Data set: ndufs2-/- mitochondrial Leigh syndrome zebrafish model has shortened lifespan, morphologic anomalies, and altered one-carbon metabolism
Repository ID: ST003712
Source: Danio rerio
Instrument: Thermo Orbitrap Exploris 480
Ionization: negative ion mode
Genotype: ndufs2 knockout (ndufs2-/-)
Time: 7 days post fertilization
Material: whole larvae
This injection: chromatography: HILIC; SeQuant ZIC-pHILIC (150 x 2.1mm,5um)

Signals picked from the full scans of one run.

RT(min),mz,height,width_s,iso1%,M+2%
7.87,259.005,7.8e5,10,-,-
7.87,269.213,7.5e5,37,-,-
7.87,825.074,3.5e5,10,-,-
7.87,562.037,3.3e5,11,-,-
7.87,736.036,2.4e5,6,-,-
7.87,830.154,2.3e5,9,-,-
7.87,408.012,2.3e5,9,-,-
7.87,254.221,2.0e5,11,-,-
7.87,129.014,1.9e5,26,-,-
7.87,242.221,1.9e5,13,-,-
7.87,199.098,1.9e5,10,-,-
7.87,158.083,1.8e5,51,-,-
7.87,337.090,1.7e5,10,-,-
7.87,432.577,1.7e5,10,-,-
7.87,218.050,1.6e5,10,-,-
7.90,385.008,9.6e5,11,-,-
7.90,403.018,9.0e5,9,-,-
7.90,305.046,7.6e5,17,-,-
7.90,206.032,7.4e5,16,-,-
7.90,319.047,5.1e5,9,-,-
7.90,421.158,4.5e5,9,-,-
7.90,95.025,3.4e5,84,-,-
7.90,402.022,2.6e5,16,-,-
7.90,384.011,2.4e5,9,-,-
7.90,189.077,2.1e5,17,-,-
7.90,123.020,2.0e5,19,-,-
7.90,722.059,2.0e5,7,-,-
7.90,201.077,1.9e5,19,-,-
7.90,316.035,1.6e5,17,-,-
7.92,411.110,7.8e5,9,-,-
7.92,208.935,7.5e5,7,-,-
7.92,299.025,5.8e5,16,-,-
7.92,377.003,3.5e5,6,-,-
7.92,299.098,3.2e5,7,-,-
7.92,297.973,3.2e5,11,-,-
7.92,210.932,2.7e5,10,-,-
7.92,578.011,2.1e5,9,-,-
7.92,196.000,2.0e5,13,-,-
7.92,362.061,1.6e5,7,-,-
7.92,124.002,1.5e5,30,-,-
